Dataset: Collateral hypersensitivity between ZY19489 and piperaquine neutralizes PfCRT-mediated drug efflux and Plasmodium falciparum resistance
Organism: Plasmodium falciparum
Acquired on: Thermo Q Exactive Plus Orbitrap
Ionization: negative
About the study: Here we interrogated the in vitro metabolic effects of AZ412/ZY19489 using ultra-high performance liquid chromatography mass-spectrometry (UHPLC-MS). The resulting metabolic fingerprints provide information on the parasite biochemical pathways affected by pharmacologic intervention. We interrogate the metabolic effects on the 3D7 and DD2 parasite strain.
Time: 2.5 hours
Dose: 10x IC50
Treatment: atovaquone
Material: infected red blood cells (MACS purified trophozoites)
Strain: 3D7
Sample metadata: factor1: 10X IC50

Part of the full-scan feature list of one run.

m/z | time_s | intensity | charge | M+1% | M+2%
87.047 | 5 | 6.7e4 | - | - | -
151.061 | 8 | 6.0e4 | - | - | -
121.031 | 34 | 6.2e4 | - | - | -
201.026 | 51 | 3.8e5 | 1 | 8 | 15
187.010 | 51 | 8.1e4 | - | - | -
300.128 | 51 | 5.5e4 | - | - | -
283.029 | 54 | 6.6e4 | - | - | -
127.002 | 54 | 4.7e5 | 1 | 4 | -
209.005 | 56 | 3.7e5 | - | - | -
291.008 | 58 | 4.2e5 | - | - | -
141.034 | 58 | 7.7e4 | - | - | -
141.015 | 59 | 1.3e5 | - | - | -
141.004 | 59 | 6.2e4 | - | - | -
141.029 | 64 | 1.0e5 | - | - | -
141.000 | 64 | 8.9e4 | - | - | -
141.034 | 65 | 9.7e4 | - | - | -
141.005 | 65 | 9.6e4 | - | - | -
141.020 | 66 | 2.2e5 | - | - | -
306.982 | 66 | 9.5e4 | - | - | -
487.002 | 66 | 5.2e4 | - | - | -
169.049 | 67 | 2.9e5 | - | - | -
455.015 | 67 | 1.6e5 | 1 | 14 | -
336.972 | 67 | 1.2e5 | - | - | -
388.986 | 67 | 1.1e5 | - | - | -
141.006 | 67 | 9.6e4 | - | - | -
141.022 | 67 | 7.7e4 | - | - | -
634.995 | 67 | 7.6e4 | - | - | -
140.972 | 67 | 6.3e4 | - | - | -
619.022 | 68 | 9.0e4 | - | - | -
415.059 | 68 | 6.2e4 | - | - | -
731.015 | 68 | 3.1e5 | 1 | 20 | -
552.992 | 68 | 8.6e4 | - | - | -
333.055 | 68 | 8.4e4 | - | - | -
227.102 | 68 | 6.6e4 | - | - | -
238.994 | 69 | 5.5e5 | 1 | 7 | 9
649.011 | 69 | 4.7e5 | 1 | 20 | 7
373.012 | 69 | 3.0e5 | 1 | 11 | -
797.044 | 69 | 1.7e5 | 1 | 24 | -
500.978 | 69 | 1.7e5 | 1 | 17 | -
127.997 | 69 | 1.3e5 | - | - | -
746.989 | 69 | 1.1e5 | 1 | 19 | 16
145.098 | 69 | 8.1e4 | - | - | -
701.025 | 69 | 5.5e4 | - | - | -
715.041 | 69 | 3.6e5 | 1 | 23 | -
582.982 | 69 | 1.7e5 | 1 | 17 | -
664.985 | 69 | 1.6e5 | 1 | 25 | 18
418.975 | 69 | 1.6e5 | - | - | -
537.018 | 69 | 1.2e5 | 1 | 16 | -
251.052 | 69 | 1.2e5 | - | - | -
470.989 | 69 | 7.7e4 | - | - | -
716.999 | 70 | 5.2e4 | - | - | -
141.020 | 71 | 1.7e5 | - | - | -
154.063 | 71 | 1.5e5 | - | - | -
236.066 | 71 | 7.7e4 | - | - | -
266.063 | 71 | 6.0e4 | - | - | -
222.135 | 71 | 5.2e4 | - | - | -
250.167 | 71 | 3.7e5 | 1 | 12 | -
173.105 | 71 | 3.0e5 | - | - | -
184.059 | 71 | 1.7e5 | - | - | -
255.108 | 71 | 1.6e5 | - | - | -
102.056 | 72 | 1.5e5 | - | - | -
337.112 | 72 | 8.0e4 | - | - | -
299.007 | 74 | 8.5e4 | - | - | -
142.975 | 74 | 5.5e4 | - | - | -
217.003 | 76 | 3.0e5 | 1 | 7 | -
155.002 | 76 | 1.4e5 | - | - | -
156.028 | 77 | 1.0e5 | - | - | -
213.050 | 77 | 2.4e5 | - | - | -
227.065 | 77 | 2.3e5 | - | - | -
104.036 | 77 | 2.2e5 | - | - | -
186.039 | 77 | 1.7e5 | - | - | -
113.036 | 77 | 6.4e4 | - | - | -
391.128 | 78 | 7.4e4 | - | - | -
284.099 | 78 | 6.2e4 | - | - | -
319.095 | 79 | 4.8e5 | 1 | 10 | -
405.144 | 79 | 1.3e5 | - | - | -
305.080 | 79 | 6.2e4 | - | - | -
335.069 | 79 | 6.1e4 | - | - | -
364.117 | 79 | 5.6e4 | - | - | -
308.209 | 79 | 4.3e5 | - | - | -
497.173 | 79 | 4.0e5 | 1 | 16 | 9
369.146 | 79 | 1.7e5 | 1 | 16 | -
237.083 | 79 | 6.7e4 | - | - | -
238.089 | 80 | 2.6e5 | - | - | -
713.291 | 81 | 2.5e5 | 1 | 31 | 16
421.167 | 81 | 2.0e5 | - | - | -
130.051 | 81 | 1.7e5 | - | - | -
735.273 | 81 | 8.2e4 | 1 | 26 | -
238.092 | 82 | 2.4e5 | - | - | -
118.051 | 82 | 1.8e5 | - | - | -
309.212 | 82 | 7.5e4 | - | - | -
325.126 | 82 | 1.9e5 | - | - | -
237.086 | 83 | 2.1e5 | - | - | -
658.258 | 83 | 1.1e5 | 1 | 27 | -
113.025 | 83 | 3.3e5 | 1 | 6 | -
327.142 | 83 | 1.1e5 | - | - | -
131.035 | 83 | 1.1e5 | - | - | -
226.057 | 83 | 5.7e4 | - | - | -
143.035 | 84 | 2.7e5 | 1 | 9 | -
119.035 | 84 | 2.7e5 | - | - | -
101.025 | 84 | 2.2e5 | - | - | -
359.121 | 84 | 1.1e5 | - | - | -
149.046 | 84 | 6.3e4 | - | - | -
161.046 | 85 | 4.6e5 | 1 | 7 | -
89.024 | 85 | 4.6e5 | 1 | 4 | -
225.062 | 85 | 2.3e5 | 1 | 10 | -
227.078 | 85 | 1.5e5 | - | - | -
370.141 | 85 | 8.5e4 | - | - | -
422.144 | 85 | 7.2e4 | - | - | -
217.049 | 85 | 7.1e4 | - | - | -
361.136 | 85 | 5.6e4 | - | - | -
371.138 | 86 | 3.7e5 | 1 | 13 | -
369.122 | 86 | 9.8e4 | - | - | -
244.068 | 87 | 7.8e4 | - | - | -
294.120 | 88 | 8.1e4 | - | - | -
151.061 | 89 | 2.0e5 | - | - | -
401.161 | 90 | 1.4e5 | 1 | 13 | -
163.062 | 91 | 5.5e5 | 1 | 6 | -
223.083 | 91 | 5.4e5 | 1 | 8 | -
420.159 | 91 | 2.7e5 | 1 | 11 | -
378.112 | 91 | 1.6e5 | - | - | -
373.166 | 91 | 9.0e4 | - | - | -
305.080 | 91 | 5.6e4 | - | - | -
225.099 | 91 | 1.1e5 | - | - | -
209.067 | 91 | 1.0e5 | - | - | -
320.076 | 91 | 8.5e4 | - | - | -
165.077 | 91 | 7.1e4 | - | - | -
221.067 | 91 | 5.9e4 | - | - | -
130.944 | 91 | 5.5e4 | - | - | -
156.991 | 92 | 8.4e4 | - | - | -
127.002 | 93 | 7.3e4 | - | - | -
222.015 | 95 | 7.8e4 | - | - | -
168.043 | 96 | 4.6e5 | 1 | 5 | -
228.065 | 97 | 3.3e5 | 1 | 7 | -
324.084 | 97 | 7.3e4 | - | - | -
425.147 | 99 | 6.5e4 | - | - | -
323.079 | 101 | 1.7e5 | - | - | -
281.031 | 103 | 5.3e4 | - | - | -
148.044 | 128 | 4.9e5 | 1 | 12 | -
217.003 | 131 | 4.8e5 | - | - | -
415.185 | 139 | 7.4e4 | 1 | 17 | -
202.988 | 146 | 1.3e5 | - | - | -
300.128 | 154 | 6.5e4 | - | - | -
132.013 | 160 | 1.1e5 | - | - | -
387.118 | 164 | 6.8e4 | 1 | 15 | -
212.091 | 172 | 1.2e5 | 1 | 9 | -
198.075 | 172 | 6.4e4 | - | - | -
131.091 | 175 | 1.5e5 | 1 | 11 | -
226.076 | 175 | 9.4e4 | - | - | -
181.070 | 179 | 6.9e4 | - | - | -
116.929 | 197 | 4.5e5 | - | - | -
189.052 | 198 | 6.4e4 | - | - | -
239.033 | 204 | 5.4e4 | - | - | -
244.014 | 219 | 9.6e4 | - | - | -
245.972 | 223 | 1.5e5 | - | - | -
331.047 | 223 | 1.3e5 | - | - | -
147.043 | 224 | 7.8e4 | - | - | -
293.100 | 225 | 2.7e5 | 1 | 11 | -
102.056 | 225 | 2.3e5 | - | - | -
128.036 | 225 | 3.5e5 | 1 | 6 | -
478.100 | 225 | 7.2e4 | - | - | -
146.059 | 228 | 6.3e4 | - | - | -
337.064 | 228 | 5.3e4 | - | - | -
228.049 | 231 | 1.5e5 | 1 | 10 | -
168.028 | 231 | 7.3e4 | - | - | -
214.034 | 232 | 6.1e4 | - | - | -
229.083 | 247 | 2.9e5 | 1 | 10 | -
137.041 | 255 | 5.0e5 | - | - | -
214.034 | 256 | 6.6e4 | - | - | -
116.929 | 291 | 3.6e5 | - | - | -
241.012 | 327 | 5.9e4 | - | - | -
239.129 | 333 | 6.1e4 | 1 | 20 | -
260.060 | 390 | 6.1e4 | - | - | -
246.075 | 391 | 8.3e4 | - | - | -
158.939 | 394 | 8.9e4 | - | - | -
232.976 | 398 | 1.1e5 | - | - | -
267.074 | 400 | 8.3e4 | - | - | -
425.082 | 400 | 5.2e5 | 1 | 13 | 7
179.056 | 402 | 1.1e5 | - | - | -
547.122 | 404 | 1.1e5 | 1 | 17 | -
135.030 | 405 | 2.0e5 | 1 | 6 | -
105.020 | 407 | 6.4e4 | - | - | -
467.036 | 420 | 5.8e4 | - | - | -
247.094 | 421 | 5.2e5 | 1 | 10 | -
245.044 | 422 | 1.3e5 | - | - | -
206.086 | 424 | 7.2e4 | - | - | -
89.024 | 426 | 2.4e5 | - | - | -
249.979 | 427 | 1.6e5 | - | - | -
383.115 | 427 | 1.3e5 | 1 | 17 | -
127.002 | 427 | 9.7e4 | - | - | -
104.021 | 427 | 6.2e4 | - | - | -
418.834 | 427 | 5.2e4 | - | - | -
223.021 | 428 | 6.0e4 | - | - | -
202.988 | 429 | 1.8e5 | 1 | 6 | -
291.989 | 429 | 1.1e5 | - | - | -
299.007 | 429 | 6.6e4 | - | - | -
234.976 | 429 | 6.6e4 | - | - | -
211.002 | 429 | 4.1e5 | 1 | 6 | -
105.017 | 429 | 1.4e5 | - | - | -
151.023 | 429 | 6.9e4 | - | - | -
204.943 | 429 | 5.9e4 | - | - | -
264.161 | 431 | 7.0e4 | 1 | 20 | -
138.988 | 431 | 5.3e4 | - | - | -
281.125 | 432 | 7.2e4 | 1 | 16 | -
96.970 | 433 | 4.9e5 | - | - | -
164.957 | 435 | 6.9e4 | - | - | -
178.973 | 435 | 4.1e5 | - | - | -
216.929 | 436 | 4.0e5 | - | - | -
254.959 | 436 | 1.5e5 | - | - | -
292.916 | 436 | 8.8e4 | - | - | -
174.947 | 437 | 5.1e5 | - | - | -
160.936 | 437 | 5.1e5 | - | - | -
314.906 | 437 | 3.5e5 | - | - | -
139.981 | 437 | 1.9e5 | - | - | -
159.939 | 437 | 1.2e5 | - | - | -
269.924 | 437 | 6.8e4 | - | - | -
161.936 | 437 | 5.6e4 | - | - | -
130.944 | 438 | 2.2e5 | - | - | -
194.927 | 439 | 7.6e4 | - | - | -
194.965 | 439 | 7.3e4 | - | - | -
397.891 | 439 | 5.9e4 | - | - | -
194.975 | 440 | 1.0e5 | - | - | -
158.926 | 440 | 1.1e5 | - | - | -
122.966 | 440 | 9.2e4 | - | - | -
490.883 | 440 | 5.5e4 | - | - | -
141.092 | 441 | 3.1e5 | - | - | -
398.887 | 441 | 2.5e5 | - | - | -
156.991 | 441 | 2.1e5 | - | - | -
130.944 | 441 | 3.0e5 | - | - | -
139.980 | 441 | 2.4e5 | - | - | -
684.833 | 441 | 2.1e5 | - | - | -
608.837 | 441 | 1.5e5 | - | - | -
495.868 | 441 | 1.2e5 | - | - | -
195.951 | 441 | 9.3e4 | - | - | -
115.921 | 441 | 7.6e4 | - | - | -
117.929 | 442 | 9.5e4 | - | - | -
624.803 | 442 | 8.5e4 | - | - | -
159.966 | 442 | 7.7e4 | - | - | -
757.923 | 442 | 7.3e4 | - | - | -
496.864 | 443 | 3.6e5 | - | - | -
156.991 | 443 | 1.8e5 | - | - | -
220.943 | 443 | 1.3e5 | - | - | -
132.947 | 443 | 7.5e4 | - | - | -
412.883 | 443 | 4.2e5 | - | - | -
100.934 | 443 | 2.7e5 | - | - | -
510.860 | 443 | 2.3e5 | - | - | -
194.943 | 443 | 2.0e5 | - | - | -
197.895 | 443 | 9.7e4 | 1 | 18 | -
428.848 | 443 | 7.3e4 | - | - | -
526.825 | 443 | 7.0e4 | - | - | -
706.815 | 443 | 6.5e4 | - | - | -
257.080 | 443 | 6.3e4 | - | - | -
594.842 | 443 | 5.4e4 | - | - | -
194.952 | 444 | 1.7e5 | - | - | -
292.917 | 444 | 1.1e5 | - | - | -
194.976 | 444 | 6.0e4 | - | - | -
232.119 | 446 | 1.4e5 | 1 | 12 | -
172.098 | 446 | 2.2e5 | 1 | 12 | -
193.036 | 446 | 1.8e5 | - | - | -
204.124 | 446 | 1.1e5 | - | - | -
330.871 | 446 | 6.5e4 | - | - | -
174.947 | 447 | 4.9e5 | - | - | -
178.973 | 447 | 4.2e5 | - | - | -
216.929 | 447 | 3.9e5 | - | - | -
304.231 | 447 | 8.7e4 | 1 | 15 | -
217.003 | 448 | 3.2e5 | - | - | -
569.083 | 448 | 7.9e4 | - | - | -
96.972 | 448 | 6.2e4 | - | - | -
357.000 | 449 | 4.9e5 | 1 | 5 | -
454.977 | 449 | 1.1e5 | - | - | -
531.127 | 449 | 1.0e5 | 1 | 18 | -
119.035 | 449 | 9.5e4 | - | - | -
208.953 | 449 | 9.0e4 | - | - | -
110.976 | 449 | 8.2e4 | - | - | -
151.023 | 450 | 1.4e5 | - | - | -
142.972 | 450 | 9.1e4 | - | - | -
107.013 | 450 | 8.4e4 | - | - | -
188.975 | 450 | 6.4e4 | - | - | -
190.971 | 450 | 5.6e4 | - | - | -
144.968 | 450 | 5.5e4 | - | - | -
172.135 | 450 | 5.3e4 | - | - | -
152.019 | 451 | 4.6e5 | - | - | -
289.214 | 451 | 1.9e5 | 1 | 12 | -
155.012 | 451 | 1.6e5 | - | - | -
109.009 | 451 | 1.3e5 | - | - | -
310.203 | 451 | 1.2e5 | 1 | 16 | -
108.012 | 451 | 6.1e4 | - | - | -
129.015 | 451 | 5.8e4 | - | - | -
154.015 | 451 | 1.1e5 | - | - | -
345.277 | 451 | 8.3e4 | 1 | 17 | -
101.005 | 451 | 8.1e4 | - | - | -
159.011 | 451 | 5.7e4 | - | - | -
111.004 | 451 | 5.2e4 | - | - | -
175.042 | 452 | 1.9e5 | - | - | -
105.020 | 452 | 1.0e5 | - | - | -
135.027 | 452 | 9.1e4 | - | - | -
121.012 | 452 | 7.9e4 | - | - | -
174.046 | 452 | 5.2e4 | - | - | -
101.025 | 453 | 8.7e4 | - | - | -
173.027 | 453 | 7.7e4 | - | - | -
151.020 | 453 | 1.3e5 | - | - | -
177.041 | 453 | 1.1e5 | - | - | -
164.957 | 453 | 1.0e5 | - | - | -
142.979 | 453 | 6.4e4 | - | - | -
357.157 | 453 | 5.4e4 | - | - | -
176.038 | 454 | 2.0e5 | - | - | -
150.024 | 454 | 1.0e5 | - | - | -
133.032 | 454 | 6.1e4 | - | - | -
190.053 | 454 | 5.5e4 | - | - | -
228.197 | 454 | 5.4e4 | - | - | -
197.023 | 454 | 6.5e4 | - | - | -
196.026 | 454 | 6.1e4 | - | - | -
155.002 | 455 | 3.5e5 | - | - | -
127.002 | 455 | 1.9e5 | - | - | -
105.017 | 455 | 9.4e4 | - | - | -
112.986 | 455 | 6.4e4 | - | - | -
223.021 | 456 | 1.0e5 | - | - | -
429.059 | 456 | 2.0e5 | 1 | 13 | -
177.041 | 457 | 1.9e5 | - | - | -
272.089 | 457 | 1.0e5 | - | - | -
116.973 | 458 | 1.1e5 | - | - | -
154.929 | 458 | 2.5e5 | - | - | -
156.926 | 459 | 8.2e4 | - | - | -
136.892 | 460 | 2.0e5 | - | - | -
135.895 | 460 | 7.6e4 | - | - | -
134.944 | 460 | 2.2e5 | - | - | -
236.800 | 460 | 6.3e4 | - | - | -
234.803 | 460 | 5.6e4 | - | - | -
201.802 | 461 | 1.2e5 | - | - | -
253.102 | 462 | 1.2e5 | - | - | -
218.090 | 463 | 5.7e4 | - | - | -
418.231 | 464 | 7.1e4 | - | - | -
366.162 | 464 | 5.7e4 | - | - | -
255.099 | 464 | 1.2e5 | 1 | 9 | -
364.165 | 464 | 1.1e5 | - | - | -
387.011 | 464 | 5.9e4 | - | - | -
216.093 | 465 | 8.0e4 | - | - | -
144.035 | 466 | 1.8e5 | - | - | -
117.020 | 466 | 9.7e4 | - | - | -
229.012 | 466 | 2.3e5 | 1 | 6 | -
260.155 | 466 | 1.3e5 | 1 | 11 | -
272.156 | 466 | 1.1e5 | 1 | 12 | 56
144.067 | 466 | 1.1e5 | - | - | -
116.036 | 466 | 7.5e4 | - | - | -
144.870 | 466 | 6.4e4 | - | - | -
194.096 | 466 | 6.2e4 | - | - | -
346.993 | 466 | 5.9e4 | - | - | -
146.033 | 467 | 1.2e5 | - | - | -
362.168 | 467 | 8.3e4 | 1 | 17 | -
146.867 | 467 | 6.2e4 | - | - | -
420.228 | 467 | 8.5e4 | - | - | -
92.928 | 468 | 1.7e5 | - | - | -
94.925 | 468 | 1.2e5 | - | - | -
193.816 | 469 | 6.5e4 | - | - | -
233.078 | 469 | 9.1e4 | - | - | -
113.036 | 470 | 3.4e5 | 1 | 5 | -
136.027 | 471 | 1.7e5 | - | - | -
125.001 | 471 | 1.1e5 | - | - | -
183.026 | 471 | 6.0e4 | - | - | -
179.034 | 472 | 4.8e5 | 1 | 3 | 46
178.038 | 472 | 2.4e5 | - | - | -
190.053 | 472 | 1.9e5 | 1 | 9 | -
189.058 | 472 | 1.3e5 | - | - | -
180.034 | 472 | 1.0e5 | - | - | -
205.031 | 472 | 8.6e4 | - | - | -
225.037 | 472 | 7.5e4 | - | - | -
204.034 | 472 | 6.0e4 | - | - | -
186.046 | 472 | 4.7e5 | - | - | -
146.983 | 472 | 4.2e5 | 1 | 4 | 33
119.035 | 472 | 4.0e5 | 1 | 5 | -
179.056 | 472 | 3.4e5 | 1 | 10 | -
134.031 | 472 | 3.3e5 | - | - | -
114.025 | 472 | 2.6e5 | - | - | -
173.027 | 472 | 2.2e5 | - | - | -
161.024 | 472 | 7.5e4 | - | - | -
149.043 | 472 | 6.9e4 | - | - | -
132.035 | 473 | 1.6e5 | - | - | -
191.037 | 473 | 6.6e4 | - | - | -
159.028 | 474 | 5.8e4 | - | - | -
157.012 | 474 | 1.4e5 | - | - | -
187.002 | 474 | 1.0e5 | - | - | -
177.039 | 474 | 9.7e4 | - | - | -
202.039 | 475 | 9.4e4 | - | - | -
199.038 | 476 | 4.7e5 | 1 | 6 | 6
149.047 | 476 | 5.7e4 | - | - | -
228.965 | 477 | 9.3e4 | - | - | -
164.012 | 478 | 1.4e5 | - | - | -
185.994 | 478 | 9.3e4 | - | - | -
268.984 | 478 | 5.9e4 | - | - | -
253.010 | 478 | 5.3e4 | - | - | -
153.016 | 479 | 3.5e5 | - | - | -
210.039 | 479 | 8.5e4 | - | - | -
105.019 | 479 | 7.4e4 | - | - | -
166.009 | 479 | 5.2e4 | - | - | -
144.030 | 479 | 3.2e5 | - | - | -
126.020 | 479 | 6.5e4 | - | - | -
152.019 | 480 | 2.7e5 | - | - | -
209.059 | 480 | 6.4e4 | - | - | -
194.096 | 481 | 5.8e4 | - | - | -
116.973 | 483 | 1.3e5 | - | - | -
